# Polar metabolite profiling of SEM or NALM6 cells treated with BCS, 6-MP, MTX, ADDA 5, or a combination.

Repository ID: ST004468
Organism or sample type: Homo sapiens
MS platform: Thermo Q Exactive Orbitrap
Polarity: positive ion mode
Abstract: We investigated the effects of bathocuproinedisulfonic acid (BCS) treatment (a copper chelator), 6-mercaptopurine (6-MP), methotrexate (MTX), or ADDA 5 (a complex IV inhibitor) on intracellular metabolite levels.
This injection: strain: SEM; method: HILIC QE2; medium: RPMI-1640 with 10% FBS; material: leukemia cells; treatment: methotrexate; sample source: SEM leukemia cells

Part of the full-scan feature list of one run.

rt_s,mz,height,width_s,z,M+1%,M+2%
433,186.040,2.4e5,6,-,-,-
433,460.203,2.3e5,4,-,-,-
433,248.113,2.1e5,6,-,-,-
433,267.097,1.8e5,6,-,-,-
433,135.080,1.8e5,9,-,-,-
433,327.082,1.7e5,13,-,-,-
433,228.098,1.7e5,6,-,-,-
433,200.103,1.6e5,9,-,-,-
433,173.201,1.6e5,16,-,-,-
433,377.166,1.6e5,7,-,-,-
433,116.064,1.5e5,24,-,-,-
433,227.102,1.5e5,9,-,-,-
433,363.139,1.5e5,4,-,-,-
433,140.002,1.4e5,7,-,-,-
433,172.141,1.3e5,19,-,-,-
434,158.092,3.2e5,15,-,-,-
434,114.103,1.8e5,18,-,-,-
434,99.068,1.4e5,19,-,-,-
434,146.081,1.3e5,21,-,-,-
436,128.118,1.3e6,10,-,-,-
436,122.072,1.1e6,9,-,-,-
436,110.071,1.0e6,16,-,-,-
436,97.076,7.9e5,10,-,-,-
436,119.082,6.7e5,9,-,-,-
436,113.071,4.7e5,16,-,-,-
436,130.098,4.6e5,12,-,-,-
436,87.055,4.3e5,9,-,-,-
436,86.079,4.2e5,7,-,-,-
436,101.035,4.0e5,9,-,-,-
436,117.066,3.6e5,12,-,-,-
436,76.039,3.5e5,10,-,-,-
436,115.087,2.9e5,19,-,-,-
436,89.071,2.3e5,19,-,-,-
436,75.055,2.1e5,9,-,-,-
436,115.050,2.0e5,19,-,-,-
436,86.084,2.0e5,10,-,-,-
436,144.077,1.8e5,21,-,-,-
436,98.068,1.3e5,9,-,-,-
436,100.087,1.3e5,12,-,-,-
440,81.045,1.1e6,15,-,-,-
440,99.075,1.1e6,25,-,-,-
440,124.083,1.0e6,13,-,-,-
440,85.040,7.5e5,25,-,-,-
440,99.055,6.1e5,10,-,-,-
440,73.076,3.5e5,15,-,-,-
440,97.063,3.2e5,19,-,-,-
440,102.066,2.5e5,18,-,-,-
440,109.076,2.3e5,37,-,-,-
440,95.060,2.1e5,31,-,-,-
440,98.075,2.0e5,12,-,-,-
440,96.056,1.6e5,19,-,-,-
442,303.082,1.1e6,9,-,-,-
442,135.102,5.8e5,39,-,-,-
442,452.075,3.3e5,13,-,-,-
442,454.054,2.3e5,13,-,-,-
442,399.103,1.8e5,62,-,-,-
443,167.082,1.3e6,28,-,-,-
443,111.092,1.3e6,21,-,-,-
443,306.081,1.2e6,10,1,13,-
443,121.081,8.9e5,13,-,-,-
443,538.004,8.1e5,12,1,30,-
443,272.076,5.8e5,24,-,-,-
443,289.102,5.8e5,9,-,-,-
443,433.108,5.4e5,13,-,-,-
443,199.071,4.2e5,9,-,-,-
443,190.108,4.0e5,25,-,-,-
443,344.108,3.1e5,12,-,-,-
443,181.108,3.1e5,21,-,-,-
443,176.092,2.8e5,9,-,-,-
443,367.004,2.7e5,9,-,-,-
443,415.097,2.6e5,15,-,-,-
443,155.010,2.5e5,7,-,-,-
443,425.139,2.4e5,7,-,-,-
443,328.063,2.2e5,12,-,-,-
443,217.118,2.1e5,7,-,-,-
443,177.113,2.1e5,25,-,-,-
443,233.065,2.0e5,7,-,-,-
443,168.113,1.9e5,25,-,-,-
443,371.053,1.9e5,13,-,-,-
443,120.056,1.8e5,12,-,-,-
443,307.113,1.8e5,18,-,-,-
443,151.050,1.8e5,25,-,-,-
443,434.128,1.5e5,13,-,-,-
443,421.144,1.5e5,10,-,-,-
443,195.061,1.5e5,19,-,-,-
443,325.064,1.4e5,12,-,-,-
443,186.095,1.4e5,24,-,-,-
443,187.108,1.4e5,16,-,-,-
443,166.061,1.3e5,15,-,-,-
443,482.086,1.3e5,10,-,-,-
443,152.118,1.3e5,24,-,-,-
445,125.084,1.4e6,16,1,8,-
445,139.074,7.0e5,12,-,-,-
445,100.063,6.7e5,28,-,-,-
445,123.079,6.6e5,19,-,-,-
445,112.051,2.7e5,24,-,-,-
445,96.068,1.4e5,24,-,-,-
445,152.016,1.3e5,7,-,-,-
446,125.082,1.0e6,9,1,10,-
446,178.109,8.3e5,13,-,-,-
446,166.109,8.2e5,7,-,-,-
446,149.082,8.1e5,15,-,-,-
446,196.119,7.1e5,9,-,-,-
446,161.082,4.6e5,10,-,-,-
446,111.067,4.1e5,12,-,-,-
446,202.109,3.9e5,10,-,-,-
448,384.152,1.2e6,9,-,-,-
448,319.064,7.3e5,24,-,-,-
448,316.065,5.9e5,15,-,-,-
448,228.050,5.2e5,21,-,-,-
448,211.071,3.3e5,21,-,-,-
448,390.120,3.1e5,30,-,-,-
448,379.107,3.1e5,16,-,-,-
448,323.080,2.8e5,22,-,-,-
448,189.123,2.2e5,12,-,-,-
448,137.035,2.2e5,22,-,-,-
448,180.087,1.5e5,16,-,-,-
448,383.053,1.4e5,12,-,-,-
449,460.203,2.0e5,43,-,-,-
449,377.166,1.6e5,15,-,-,-
451,137.082,1.4e6,19,-,-,-
451,134.071,2.6e5,24,-,-,-
451,86.060,2.3e5,18,-,-,-
451,95.024,2.1e5,13,-,-,-
451,185.103,1.6e5,15,-,-,-
451,135.067,1.5e5,16,-,-,-
452,174.076,5.7e5,49,-,-,-
452,113.035,5.0e5,15,-,-,-
452,173.082,4.8e5,13,-,-,-
452,221.113,4.5e5,18,-,-,-
452,286.062,4.5e5,13,-,-,-
452,344.058,4.0e5,34,-,-,-
452,143.034,3.9e5,19,-,-,-
452,149.044,3.9e5,15,-,-,-
452,173.045,3.8e5,16,-,-,-
452,279.071,3.4e5,18,-,-,-
452,333.129,3.0e5,31,-,-,-
452,381.045,2.8e5,15,-,-,-
452,786.163,2.7e5,12,-,-,-
452,228.062,2.5e5,10,-,-,-
452,125.023,1.8e5,22,-,-,-
452,139.039,1.8e5,7,-,-,-
452,193.002,1.7e5,22,-,-,-
452,225.087,1.7e5,31,-,-,-
452,209.013,1.3e5,19,-,-,-
454,119.049,1.2e6,12,-,-,-
454,147.044,8.5e5,13,-,-,-
454,212.103,8.2e5,16,-,-,-
454,169.061,6.5e5,18,-,-,-
454,142.096,6.4e5,12,-,-,-
454,144.096,5.8e5,12,-,-,-
454,183.029,5.1e5,18,-,-,-
454,129.064,4.5e5,13,-,-,-
454,113.023,4.3e5,19,-,-,-
454,155.034,4.1e5,18,-,-,-
454,118.065,4.0e5,19,-,-,-
454,141.018,3.9e5,22,-,-,-
454,156.066,3.3e5,43,-,-,-
454,138.055,3.2e5,49,-,-,-
454,450.170,2.6e5,10,-,-,-
454,129.092,2.2e5,15,-,-,-
454,453.173,2.1e5,10,-,-,-
454,191.093,1.7e5,24,-,-,-
454,175.098,1.5e5,18,-,-,-
454,126.073,1.5e5,9,-,-,-
454,190.050,1.5e5,52,-,-,-
454,166.050,1.3e5,15,-,-,-
454,163.039,1.3e5,18,-,-,-
455,103.087,1.2e6,30,-,-,-
455,141.066,7.0e5,34,-,-,-
455,150.076,4.0e5,12,-,-,-
455,244.190,2.8e5,21,-,-,-
455,409.117,2.0e5,36,-,-,-
455,555.112,1.7e5,16,-,-,-
455,267.047,1.7e5,18,-,-,-
455,433.331,1.6e5,25,-,-,-
455,309.065,1.5e5,22,-,-,-
455,547.127,1.4e5,10,-,-,-
455,306.263,1.4e5,65,-,-,-
455,187.098,1.4e5,9,-,-,-
455,152.017,1.4e5,30,-,-,-
455,325.064,1.3e5,9,-,-,-
455,181.050,1.3e5,19,-,-,-
457,164.055,8.4e5,15,-,-,-
457,88.076,8.0e5,7,-,-,-
457,191.105,7.9e5,7,-,-,-
457,124.100,6.3e5,15,-,-,-
457,148.060,6.1e5,12,-,-,-
457,321.129,4.9e5,21,-,-,-
457,308.134,4.0e5,13,-,-,-
457,263.090,3.4e5,15,-,-,-
457,263.087,2.8e5,15,-,-,-
457,87.044,2.3e5,21,-,-,-
457,263.095,1.6e5,13,-,-,-
457,124.093,1.4e5,15,-,-,-
457,154.061,1.3e5,27,-,-,-
457,91.054,1.3e5,10,-,-,-
458,202.071,1.4e6,15,1,10,-
458,220.082,1.1e6,18,-,-,-
458,197.045,1.1e6,16,-,-,-
